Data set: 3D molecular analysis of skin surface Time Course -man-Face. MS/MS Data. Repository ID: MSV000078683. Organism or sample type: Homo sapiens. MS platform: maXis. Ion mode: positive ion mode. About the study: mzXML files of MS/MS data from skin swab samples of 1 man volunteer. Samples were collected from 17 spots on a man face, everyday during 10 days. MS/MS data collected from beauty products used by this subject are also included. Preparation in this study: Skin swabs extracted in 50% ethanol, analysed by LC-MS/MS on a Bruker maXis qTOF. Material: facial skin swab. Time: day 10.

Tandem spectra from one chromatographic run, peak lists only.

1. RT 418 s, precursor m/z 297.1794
Mass,norm. int.
101.856,161
109.105,140
123.079,140
133.103,158
153.169,158
259.132,181
266.758,175
281.248,234
283.265,257
297.181,999

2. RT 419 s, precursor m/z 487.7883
Mass,norm. int.
348.254,201
352.257,181
397.776,220
421.741,197
453.296,224
453.796,197
481.970,189
484.853,224
485.281,251
487.787,999

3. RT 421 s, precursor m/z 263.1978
Mass,norm. int.
149.134,276
153.065,258
213.178,29
221.066,184
223.103,218
247.200,201
247.235,69
261.112,149
261.151,276
263.197,999

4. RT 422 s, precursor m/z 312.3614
Mass,norm. int.
109.101,129
113.880,100
127.910,91
204.136,98
228.902,102
234.232,104
241.974,100
265.161,104
310.189,93
312.362,999

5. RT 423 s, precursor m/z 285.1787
Mass,norm. int.
115.108,116
125.078,148
135.122,106
163.091,116
167.150,145
207.135,103
224.208,116
283.142,127
283.266,108
285.181,999

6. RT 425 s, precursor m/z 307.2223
Mass,norm. int.
97.035,59
221.146,64
264.211,63
268.852,65
283.186,52
288.093,51
289.209,65
305.166,129
305.208,73
307.225,999

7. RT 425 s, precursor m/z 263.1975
Mass,norm. int.
115.968,287
119.080,200
167.108,787
184.853,362
205.937,287
224.094,475
243.044,237
252.871,475
261.132,999
263.194,912

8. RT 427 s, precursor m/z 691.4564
Mass,norm. int.
273.191,104
319.228,99
359.248,99
441.291,112
566.838,145
651.529,101
653.349,117
687.920,125
688.385,108
691.461,999

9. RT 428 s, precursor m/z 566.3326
Mass,norm. int.
283.266,434
397.200,452
430.921,460
457.109,382
543.337,495
547.637,408
553.446,391
563.849,400
564.350,391
566.337,999

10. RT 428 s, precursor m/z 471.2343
Mass,norm. int.
109.101,17
142.938,27
184.900,17
232.190,16
368.294,16
391.285,27
403.300,24
456.152,16
468.396,16
471.238,999

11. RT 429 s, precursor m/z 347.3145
Mass,norm. int.
113.059,675
133.080,675
151.094,549
191.174,661
235.165,830
263.149,534
288.310,872
331.255,999
345.236,605
347.319,985

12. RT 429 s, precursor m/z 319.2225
Mass,norm. int.
111.875,224
227.984,224
247.169,210
259.770,301
273.184,201
281.173,214
286.973,178
315.183,169
317.202,488
319.225,999

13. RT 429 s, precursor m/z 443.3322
Mass,norm. int.
163.076,168
263.256,156
325.270,125
331.207,131
347.321,330
372.988,128
397.145,162
402.262,134
441.289,146
443.337,999

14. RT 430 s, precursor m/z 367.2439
Mass,norm. int.
142.984,252
206.838,165
284.903,122
285.127,261
301.211,339
321.162,313
365.134,239
365.168,122
365.263,321
367.244,999

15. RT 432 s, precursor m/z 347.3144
Mass,norm. int.
84.017,445
117.923,491
123.118,354
133.084,381
151.094,436
264.015,472
267.163,581
293.217,445
306.252,463
345.238,999

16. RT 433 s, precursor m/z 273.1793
Mass,norm. int.
112.117,50
123.163,53
201.924,63
212.211,93
216.175,52
229.211,67
230.219,201
231.229,88
248.232,62
273.180,999

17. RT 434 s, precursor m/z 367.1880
Mass,norm. int.
110.972,237
113.918,175
142.937,175
235.749,193
254.272,166
313.987,267
364.279,180
365.262,767
365.316,237
367.187,999

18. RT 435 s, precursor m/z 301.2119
Mass,norm. int.
97.098,505
163.144,724
204.127,604
211.208,560
219.217,999
229.025,538
262.946,198
283.262,494
299.190,362
301.213,604

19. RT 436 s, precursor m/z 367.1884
Mass,norm. int.
135.055,228
142.943,211
144.937,142
248.206,228
282.118,172
297.184,164
327.157,146
365.124,168
365.263,142
367.189,999

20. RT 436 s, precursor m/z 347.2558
Mass,norm. int.
151.099,85
184.083,76
226.880,107
253.980,109
259.017,98
289.219,116
305.211,76
327.960,82
345.204,105
347.255,999

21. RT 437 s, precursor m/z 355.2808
Mass,norm. int.
181.208,146
186.880,152
257.233,132
263.243,116
284.191,119
295.276,127
313.285,163
331.312,149
353.269,229
355.282,999

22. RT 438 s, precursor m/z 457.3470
Mass,norm. int.
203.179,146
322.865,165
323.234,165
357.801,183
387.236,142
390.250,157
390.309,161
397.328,150
454.292,127
457.342,999

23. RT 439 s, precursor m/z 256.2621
Mass,norm. int.
76.072,223
121.102,247
121.121,182
148.886,241
149.126,129
171.172,200
219.202,282
220.217,247
239.162,241
256.260,999

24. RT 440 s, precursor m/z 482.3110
Mass,norm. int.
308.229,78
351.217,77
362.238,78
458.804,70
471.322,81
472.318,81
479.349,70
479.826,80
480.324,74
482.314,999

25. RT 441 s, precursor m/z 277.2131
Mass,norm. int.
149.026,173
235.266,35
255.127,132
261.151,76
275.162,76
277.212,999

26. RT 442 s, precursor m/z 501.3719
Mass,norm. int.
226.955,175
300.200,119
311.186,95
329.251,104
431.983,102
435.177,162
499.245,102
499.374,264
499.548,108
501.376,999

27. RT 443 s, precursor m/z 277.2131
Mass,norm. int.
138.008,140
140.958,88
237.837,96
248.225,140
254.066,177
273.938,37
275.105,155
277.215,999

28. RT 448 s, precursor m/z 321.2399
Mass,norm. int.
108.854,71
230.162,94
259.203,67
271.211,129
275.211,78
277.209,101
280.039,90
283.863,92
319.220,315
321.243,999

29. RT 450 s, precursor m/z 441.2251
Mass,norm. int.
146.853,206
207.981,242
214.128,196
287.189,201
326.210,180
413.310,211
438.277,252
439.325,237
439.403,175
441.224,999

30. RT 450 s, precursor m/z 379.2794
Mass,norm. int.
147.176,398
151.019,435
204.079,333
313.215,435
317.174,490
319.221,389
370.746,314
376.324,527
377.220,462
379.279,999

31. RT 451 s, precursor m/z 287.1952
Mass,norm. int.
77.916,62
116.104,70
119.091,66
207.210,65
216.169,61
226.225,62
243.233,103
243.975,66
244.233,181
287.195,999

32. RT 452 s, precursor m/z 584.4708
Mass,norm. int.
141.017,203
265.169,215
495.761,223
514.349,195
567.444,374
568.458,244
580.437,207
581.358,219
582.341,211
584.464,999

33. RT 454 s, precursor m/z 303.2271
Mass,norm. int.
150.967,393
154.128,444
230.048,512
241.152,316
279.237,418
296.961,265
301.129,324
301.215,376
301.288,418
303.228,999

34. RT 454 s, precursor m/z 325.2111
Mass,norm. int.
140.052,150
167.134,117
176.013,120
217.165,165
282.282,114
297.173,105
308.258,129
318.766,90
323.238,129
325.209,999

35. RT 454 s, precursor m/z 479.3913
Mass,norm. int.
78.873,679
177.105,586
283.167,999
285.271,599
350.688,573
408.843,586
412.146,573
443.284,666
476.797,906
479.392,786

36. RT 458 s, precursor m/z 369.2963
Mass,norm. int.
141.160,38
227.063,31
256.738,44
264.834,32
299.201,60
301.215,30
324.172,31
350.326,35
367.282,145
369.298,999

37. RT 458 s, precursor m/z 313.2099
Mass,norm. int.
137.128,80
211.165,82
225.124,98
240.182,78
241.220,82
249.226,111
270.254,80
272.169,94
303.028,90
313.211,999

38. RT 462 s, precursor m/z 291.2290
Mass,norm. int.
124.123,398
203.173,333
219.138,325
226.173,276
234.229,309
273.204,357
274.254,349
285.145,341
289.133,341
291.233,999

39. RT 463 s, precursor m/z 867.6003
Mass,norm. int.
313.202,142
347.156,142
347.256,179
420.316,152
529.297,149
582.098,186
599.255,145
784.429,169
865.597,175
867.604,999

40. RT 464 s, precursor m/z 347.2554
Mass,norm. int.
163.040,53
243.034,43
274.834,47
291.240,50
301.208,43
302.217,43
308.184,42
345.236,108
345.282,48
347.255,999

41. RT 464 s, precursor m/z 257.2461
Mass,norm. int.
101.072,353
117.092,369
145.071,260
163.116,294
165.922,361
219.217,403
241.151,302
246.153,369
255.158,302
257.245,999

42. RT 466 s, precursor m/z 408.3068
Mass,norm. int.
152.114,395
178.126,697
192.137,372
250.176,999
266.177,465
295.170,380
341.053,387
389.790,418
405.301,341
406.285,558

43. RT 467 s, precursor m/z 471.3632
Mass,norm. int.
247.745,500
360.884,624
361.152,524
370.187,674
405.305,774
425.099,624
438.807,999
456.339,924
469.282,400
469.321,749

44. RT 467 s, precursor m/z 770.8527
Mass,norm. int.
176.047,413
226.949,999
430.922,542
498.943,388
502.894,396
566.901,388
634.876,422
736.714,474
767.061,370
767.536,379

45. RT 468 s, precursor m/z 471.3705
Mass,norm. int.
171.112,153
209.120,202
251.036,156
361.273,145
395.754,183
405.201,160
413.253,160
468.278,297
469.316,175
471.368,999

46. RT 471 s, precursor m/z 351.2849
Mass,norm. int.
95.092,75
95.899,79
191.212,73
217.089,88
282.038,88
320.075,77
331.284,75
349.172,103
349.267,145
351.287,999

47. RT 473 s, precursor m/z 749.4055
Mass,norm. int.
435.320,62
449.310,76
474.276,77
497.366,67
629.460,225
630.459,65
631.449,173
631.497,64
745.410,78
749.407,999

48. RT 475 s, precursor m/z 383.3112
Mass,norm. int.
165.154,48
200.067,51
224.041,38
301.339,42
313.215,86
321.319,39
338.338,139
381.276,58
381.322,42
383.313,999

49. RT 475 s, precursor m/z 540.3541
Mass,norm. int.
138.980,293
144.109,270
210.111,242
265.252,246
267.787,209
273.164,232
358.754,214
406.324,237
422.280,307
540.361,999

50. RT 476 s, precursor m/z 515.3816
Mass,norm. int.
166.089,362
206.051,329
309.951,275
347.208,315
348.217,275
395.212,396
400.914,369
444.651,282
456.326,295
513.346,999

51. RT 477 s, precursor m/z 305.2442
Mass,norm. int.
151.075,222
193.800,120
200.073,231
217.145,106
302.681,162
303.101,139
303.236,180
305.246,999

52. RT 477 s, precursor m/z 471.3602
Mass,norm. int.
187.139,175
236.137,190
246.113,160
281.230,201
307.151,175
338.734,227
437.336,165
457.198,175
469.321,175
471.364,999

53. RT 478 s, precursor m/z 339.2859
Mass,norm. int.
91.901,140
235.226,150
238.215,125
288.752,137
292.168,140
303.298,137
319.114,178
321.326,125
337.255,165
339.287,999

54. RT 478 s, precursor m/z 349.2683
Mass,norm. int.
82.017,75
154.029,97
202.892,77
215.979,83
261.138,75
302.248,83
307.255,81
347.190,89
347.256,262
349.273,999

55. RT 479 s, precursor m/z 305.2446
Mass,norm. int.
183.959,205
234.028,172
235.086,189
236.994,72
242.764,228
244.824,155
285.037,233
298.289,250
303.183,250
305.245,999

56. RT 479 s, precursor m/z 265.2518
Mass,norm. int.
95.932,266
105.068,253
111.118,227
149.134,231
151.863,218
198.782,227
242.876,205
247.241,380
263.126,999
263.175,231

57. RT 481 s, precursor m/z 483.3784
Mass,norm. int.
95.934,90
252.194,100
302.712,90
330.759,88
372.046,102
414.269,115
480.999,94
481.294,123
481.367,619
483.379,999

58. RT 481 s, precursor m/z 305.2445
Mass,norm. int.
101.040,482
139.076,413
161.129,471
234.095,597
265.249,448
273.138,436
283.162,459
303.156,425
303.188,528
305.244,999

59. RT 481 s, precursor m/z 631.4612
Mass,norm. int.
226.949,281
291.185,289
302.203,302
327.227,999
328.216,281
516.730,302
553.324,345
561.863,310
629.395,373
629.424,345

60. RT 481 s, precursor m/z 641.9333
Mass,norm. int.
170.104,255
273.171,197
307.105,224
339.228,188
377.286,175
418.672,193
465.036,184
575.456,211
640.299,188
641.934,999

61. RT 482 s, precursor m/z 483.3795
Mass,norm. int.
79.959,71
224.121,68
227.954,74
255.235,80
343.745,71
352.355,77
417.362,69
463.891,68
481.367,903
483.382,999

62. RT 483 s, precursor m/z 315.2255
Mass,norm. int.
76.017,85
201.181,67
207.210,103
257.255,76
272.269,85
273.266,65
296.326,65
297.863,71
298.330,65
315.226,999

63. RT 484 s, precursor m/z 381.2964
Mass,norm. int.
104.983,217
109.103,226
156.980,200
243.845,161
315.228,999
315.271,195
316.244,243
317.974,217
368.187,217
381.296,812

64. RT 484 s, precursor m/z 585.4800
Mass,norm. int.
133.091,141
184.943,162
226.954,138
315.227,999
316.222,237
362.932,138
384.202,138
404.932,156
451.198,144
582.394,168

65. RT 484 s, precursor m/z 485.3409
Mass,norm. int.
207.958,500
276.146,474
387.243,500
387.322,615
450.224,538
482.323,628
482.370,832
483.241,512
483.341,806
483.389,999

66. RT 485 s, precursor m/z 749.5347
Mass,norm. int.
110.103,86
255.063,72
268.099,79
362.924,86
430.917,91
679.951,110
711.383,79
745.736,70
748.015,82
749.536,999

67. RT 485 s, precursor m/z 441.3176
Mass,norm. int.
176.140,301
229.004,301
231.160,295
349.254,327
405.321,237
420.833,346
423.381,256
438.306,359
439.342,263
441.317,999

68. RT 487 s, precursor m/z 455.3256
Mass,norm. int.
141.164,411
297.221,401
320.880,383
331.215,458
371.225,383
453.164,504
453.302,710
453.340,401
453.774,504
455.326,999

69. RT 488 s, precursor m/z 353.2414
Mass,norm. int.
161.092,89
226.191,73
266.264,89
299.146,73
314.304,73
315.230,79
331.296,85
331.342,83
338.331,75
353.244,999

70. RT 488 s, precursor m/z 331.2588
Mass,norm. int.
133.105,319
208.996,679
265.959,288
324.010,51
329.154,319
329.237,319
331.261,999

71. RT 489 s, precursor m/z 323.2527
Mass,norm. int.
184.894,187
277.925,251
280.189,200
316.764,264
321.169,309
321.236,264
323.250,999

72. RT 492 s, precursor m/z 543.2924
Mass,norm. int.
137.061,153
270.971,150
336.919,153
339.826,135
430.768,150
505.316,144
540.839,129
541.357,153
541.594,162
543.290,999

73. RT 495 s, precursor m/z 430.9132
Mass,norm. int.
226.951,999
227.951,336
228.966,253
283.256,328
380.773,291
393.228,328
428.293,253
428.454,253
429.260,253
429.344,253

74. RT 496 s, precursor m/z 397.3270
Mass,norm. int.
158.967,51
242.842,47
299.208,40
315.392,39
329.240,55
329.277,53
366.958,41
395.267,43
395.334,40
397.328,999

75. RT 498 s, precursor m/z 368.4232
Mass,norm. int.
128.932,94
145.095,99
153.124,83
188.118,110
200.165,135
273.069,119
301.211,193
330.252,108
366.664,77
368.427,999

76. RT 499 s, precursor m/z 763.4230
Mass,norm. int.
158.972,115
540.963,99
643.461,341
643.518,92
644.478,212
669.039,115
730.472,380
731.476,166
750.008,111
763.422,999

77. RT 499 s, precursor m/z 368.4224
Mass,norm. int.
89.103,115
177.052,57
178.190,55
283.266,94
284.248,29
301.208,90
301.767,78
329.252,82
366.272,88
368.426,999

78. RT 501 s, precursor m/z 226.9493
Mass,norm. int.
108.760,137
116.946,201
158.966,999
184.992,159
187.420,47
197.405,86

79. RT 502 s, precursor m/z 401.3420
Mass,norm. int.
95.086,131
125.070,152
131.085,116
159.110,104
217.148,85
222.046,128
383.337,100
399.345,152
399.735,152
401.341,999

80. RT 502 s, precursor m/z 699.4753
Mass,norm. int.
158.962,223
215.140,161
226.951,229
362.927,191
430.915,210
566.873,163
628.405,171
664.930,215
668.922,155
699.473,999

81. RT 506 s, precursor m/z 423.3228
Mass,norm. int.
149.090,102
153.053,97
211.944,102
290.303,87
341.192,100
359.240,155
395.231,87
407.357,100
420.344,122
423.324,999

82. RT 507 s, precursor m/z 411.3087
Mass,norm. int.
329.309,293
353.290,314
366.371,307
367.454,264
393.275,257
408.280,250
409.249,271
409.378,300
409.733,235
411.309,999

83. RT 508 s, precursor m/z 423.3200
Mass,norm. int.
142.984,331
153.048,243
220.081,250
242.281,297
355.165,283
407.363,290
416.879,398
420.246,243
421.301,338
423.319,999

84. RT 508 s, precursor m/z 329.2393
Mass,norm. int.
77.060,81
95.083,221
151.114,320
191.025,226
251.996,238
286.269,87
304.294,250
327.132,232
327.221,354
329.243,999

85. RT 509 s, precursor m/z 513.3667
Mass,norm. int.
173.152,910
215.108,692
243.181,679
257.246,999
271.198,768
297.223,910
359.275,666
371.240,666
480.821,717
511.362,807

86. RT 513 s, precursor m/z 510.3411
Mass,norm. int.
142.941,111
181.082,107
185.136,324
188.101,119
221.122,113
236.140,117
507.314,109
507.991,117
508.323,149
510.347,999

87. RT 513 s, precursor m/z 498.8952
Mass,norm. int.
90.975,307
183.096,254
226.950,999
294.928,272
314.184,254
377.224,378
430.925,266
435.299,260
495.844,278
497.360,384

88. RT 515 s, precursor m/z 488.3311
Mass,norm. int.
263.124,96
319.307,101
351.210,143
368.302,99
417.107,139
452.297,139
463.961,129
464.321,94
485.347,116
488.329,999

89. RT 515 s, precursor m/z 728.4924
Mass,norm. int.
226.963,122
312.128,131
590.484,148
592.809,122
660.811,142
705.135,165
710.106,160
710.737,168
724.788,192
728.498,999

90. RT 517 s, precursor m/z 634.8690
Mass,norm. int.
158.960,431
226.956,727
362.927,999
430.912,815
431.932,400
587.330,368
603.392,647
632.404,448
632.499,384
632.975,512

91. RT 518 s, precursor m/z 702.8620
Mass,norm. int.
158.958,247
360.337,381
361.331,272
362.927,331
430.910,999
493.972,232
515.890,237
566.893,524
661.592,272
700.449,242

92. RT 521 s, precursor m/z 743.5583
Mass,norm. int.
143.107,177
158.965,190
231.935,177
274.136,197
674.420,170
701.434,166
723.437,184
740.961,245
741.591,330
743.562,999

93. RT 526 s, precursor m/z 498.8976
Mass,norm. int.
195.091,162
215.100,165
226.953,999
256.212,181
362.929,460
399.284,197
430.920,171
462.504,174
464.226,203
497.360,409

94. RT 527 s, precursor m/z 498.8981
Mass,norm. int.
174.806,145
209.114,121
226.951,999
227.959,266
294.941,124
362.924,208
399.297,182
430.930,266
497.307,127
497.363,469

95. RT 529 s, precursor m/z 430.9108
Mass,norm. int.
158.966,201
184.898,201
208.901,180
226.949,999
227.955,171
294.937,154
331.263,167
428.297,180
428.730,214
429.302,206

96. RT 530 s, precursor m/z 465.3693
Mass,norm. int.
158.959,105
270.975,151
305.183,137
337.110,128
362.940,128
398.232,125
427.305,122
434.735,145
463.368,159
465.365,999

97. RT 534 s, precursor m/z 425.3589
Mass,norm. int.
154.985,141
218.923,116
350.323,122
384.324,132
385.878,129
387.785,116
418.918,148
422.330,116
423.332,248
425.361,999

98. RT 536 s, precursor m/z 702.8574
Mass,norm. int.
158.965,611
226.950,484
362.925,441
430.913,999
498.895,600
499.913,399
566.877,792
566.934,266
582.415,319
678.106,282

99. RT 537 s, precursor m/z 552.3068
Mass,norm. int.
95.083,90
114.090,86
142.939,871
144.928,84
396.657,99
511.283,999
512.286,362
513.276,102
529.287,124
549.707,91

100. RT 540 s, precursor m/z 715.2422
Mass,norm. int.
93.044,282
142.935,368
150.032,282
164.922,999
232.909,530
300.895,711
647.255,691
669.741,288
693.120,272
715.238,494

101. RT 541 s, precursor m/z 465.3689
Mass,norm. int.
223.999,38
254.095,45
353.272,57
390.911,33
426.163,39
449.925,47
463.163,55
463.286,50
463.359,41
465.372,999

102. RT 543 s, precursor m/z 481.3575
Mass,norm. int.
140.956,323
342.161,338
365.285,404
366.296,338
424.316,330
439.132,294
442.831,294
478.777,323
479.390,294
481.357,999

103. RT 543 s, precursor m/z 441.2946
Mass,norm. int.
215.181,162
226.958,201
244.850,175
290.297,201
301.264,205
319.186,184
350.308,179
438.495,213
439.500,218
441.295,999

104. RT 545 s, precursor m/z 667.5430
Mass,norm. int.
95.086,289
162.944,393
166.934,324
226.961,351
298.915,296
411.315,324
435.291,296
663.343,324
664.533,372
667.541,999

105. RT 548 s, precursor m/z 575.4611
Mass,norm. int.
116.054,209
210.928,182
226.947,191
368.883,191
379.210,182
438.194,191
441.308,213
540.386,178
573.404,295
575.460,999

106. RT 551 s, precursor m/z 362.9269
Mass,norm. int.
92.056,129
124.851,178
158.963,376
216.175,117
226.951,999
227.954,129
228.956,199
360.358,102
361.239,190
361.330,117

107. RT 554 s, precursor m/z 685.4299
Mass,norm. int.
147.116,718
158.972,765
190.973,718
242.923,765
330.231,749
614.478,734
648.926,827
651.458,999
682.529,749
683.678,749

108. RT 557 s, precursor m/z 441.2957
Mass,norm. int.
233.791,111
337.080,105
371.166,162
372.162,133
415.685,143
438.194,152
439.140,130
439.232,143
439.704,117
441.302,999

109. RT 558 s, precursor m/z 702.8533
Mass,norm. int.
158.962,463
226.954,421
362.924,794
430.914,999
432.898,289
498.897,390
566.900,397
634.878,223
700.538,258
702.852,212

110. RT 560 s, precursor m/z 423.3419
Mass,norm. int.
165.021,483
218.920,440
220.933,526
242.920,419
355.163,387
367.229,526
401.061,462
419.862,548
421.233,387
423.336,999

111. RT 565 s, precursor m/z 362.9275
Mass,norm. int.
94.863,60
158.964,385
164.084,62
180.098,66
180.964,71
225.112,59
226.951,999
230.150,78
253.226,76
361.232,64

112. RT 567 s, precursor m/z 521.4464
Mass,norm. int.
205.960,535
254.073,492
279.082,605
320.872,577
502.471,577
513.813,999
518.366,619
519.110,520
519.400,689
519.815,633

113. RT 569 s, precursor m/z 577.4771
Mass,norm. int.
164.916,199
325.270,199
430.922,388
439.149,213
551.365,237
575.409,204
575.478,284
575.701,241
575.863,232
577.475,999

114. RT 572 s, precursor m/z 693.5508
Mass,norm. int.
226.949,353
564.551,346
672.437,368
673.464,383
690.467,721
690.836,458
691.450,451
691.529,503
691.979,390
693.556,999

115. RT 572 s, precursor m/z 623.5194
Mass,norm. int.
158.969,268
228.950,221
420.878,237
488.867,421
553.516,226
592.327,358
620.510,368
620.633,231
621.523,300
623.519,999

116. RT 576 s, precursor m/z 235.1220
Mass,norm. int.
86.948,999
135.053,571
135.831,731
207.872,624
210.902,553
220.105,927
233.067,696

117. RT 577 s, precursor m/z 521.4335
Mass,norm. int.
236.149,472
250.245,450
272.323,428
451.177,516
455.315,472
457.254,450
518.560,527
519.367,483
519.408,450
521.440,999

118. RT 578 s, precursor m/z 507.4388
Mass,norm. int.
229.221,330
249.254,313
372.154,408
395.196,417
437.191,278
441.370,261
461.387,261
469.304,252
469.343,252
507.438,999
